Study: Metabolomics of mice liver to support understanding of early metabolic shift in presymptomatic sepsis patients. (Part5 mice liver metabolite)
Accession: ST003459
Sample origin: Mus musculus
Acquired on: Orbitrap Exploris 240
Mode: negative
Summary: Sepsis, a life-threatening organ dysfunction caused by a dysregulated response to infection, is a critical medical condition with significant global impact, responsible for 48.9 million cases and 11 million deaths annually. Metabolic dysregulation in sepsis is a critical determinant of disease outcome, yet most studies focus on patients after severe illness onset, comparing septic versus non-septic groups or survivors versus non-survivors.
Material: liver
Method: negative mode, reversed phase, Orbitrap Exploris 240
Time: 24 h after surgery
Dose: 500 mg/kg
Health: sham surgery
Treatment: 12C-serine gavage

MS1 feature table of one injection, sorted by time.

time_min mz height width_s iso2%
9.08 434.137 5.7e4 4 -
9.08 383.221 5.6e4 3 -
9.08 508.086 4.7e4 3 -
9.08 470.113 4.7e4 3 -
9.08 582.136 4.5e4 3 -
9.08 510.083 4.4e4 3 -
9.08 154.974 3.9e4 5 -
9.08 539.826 3.8e4 8 -
9.08 490.169 3.7e4 3 -
9.08 126.905 3.5e4 8 -
9.08 463.151 3.5e4 3 -
9.08 285.940 3.4e4 3 -
9.08 102.957 3.2e4 7 -
9.09 417.208 5.9e4 4 -
9.09 455.188 5.2e4 10 -
9.09 444.166 5.1e4 3 -
9.09 463.890 4.4e4 33 -
9.09 152.978 4.2e4 17 -
9.09 519.778 3.2e4 7 -
9.09 248.922 3.1e4 29 -
9.11 183.856 5.5e4 18 -
9.11 83.931 5.2e4 20 -
9.11 114.949 4.2e4 5 -
9.11 165.895 4.1e4 7 -
9.11 181.907 3.5e4 5 -
9.11 124.891 3.1e4 9 -
9.11 166.994 3.1e4 5 -
9.12 305.860 5.0e4 80 -
9.12 390.872 3.9e4 35 -
9.12 527.808 3.5e4 7 -
9.12 474.781 3.5e4 34 -
9.13 532.220 1.1e5 3 -
9.13 542.249 9.4e4 3 -
9.13 263.866 4.1e4 49 -
9.13 372.900 3.8e4 5 -
9.13 105.017 3.2e4 4 -
9.13 657.750 3.1e4 20 -
9.13 327.906 3.1e4 5 -
9.14 462.878 7.8e4 4 -
9.14 102.933 6.8e4 5 -
9.15 293.179 6.1e4 20 -
9.15 410.812 5.0e4 29 -
9.15 197.902 4.9e4 56 -
9.15 327.831 4.6e4 54 -
9.15 171.886 4.2e4 7 -
9.15 294.880 3.9e4 20 -
9.15 158.939 3.2e4 11 -
9.15 187.097 3.2e4 13 -
9.15 187.889 2.9e4 20 -
9.17 266.896 3.6e4 12 -
9.17 474.192 3.1e4 23 -
9.17 136.906 3.1e4 30 -
9.18 489.214 1.7e5 4 -
9.18 223.902 1.2e5 5 -
9.18 506.204 1.2e5 4 -
9.18 557.202 1.0e5 4 -
9.18 567.157 7.6e4 3 -
9.18 102.933 7.6e4 7 -
9.18 703.132 3.9e4 4 -
9.18 146.884 3.8e4 7 -
9.18 209.929 3.7e4 24 -
9.18 344.864 3.6e4 20 -
9.18 228.897 3.1e4 7 -
9.18 231.924 3.0e4 3 -
9.18 132.923 3.0e4 5 -
9.19 165.844 5.0e4 24 -
9.19 604.792 4.9e4 35 -
9.19 690.749 4.0e4 16 -
9.19 206.979 3.5e4 7 -
9.19 126.874 3.5e4 7 -
9.19 679.704 3.4e4 12 -
9.19 790.695 3.3e4 8 -
9.20 358.841 5.0e4 23 -
9.20 505.801 4.6e4 25 -
9.20 667.705 3.8e4 4 -
9.20 418.846 3.7e4 7 -
9.21 117.000 3.6e4 9 -
9.22 416.151 5.1e4 5 -
9.22 227.901 4.0e4 17 -
9.22 251.938 3.6e4 14 -
9.22 678.797 3.4e4 19 -
9.22 188.888 3.3e4 7 -
9.22 402.851 3.1e4 12 -
9.22 466.795 3.0e4 9 -
9.23 738.767 4.1e4 47 -
9.23 274.960 3.5e4 10 -
9.23 343.893 3.3e4 11 -
9.24 250.884 4.9e4 53 -
9.24 414.851 3.8e4 41 -
9.24 624.708 3.8e4 35 -
9.25 709.991 1.5e5 4 39
9.25 520.162 1.1e5 4 -
9.25 564.061 5.9e4 3 -
9.25 461.178 5.8e4 3 -
9.25 297.925 4.5e4 165 -
9.25 512.131 3.9e4 3 -
9.26 373.204 1.3e5 3 -
9.26 418.130 1.2e5 4 -
9.26 699.962 1.1e5 3 -
9.26 510.133 9.2e4 5 -
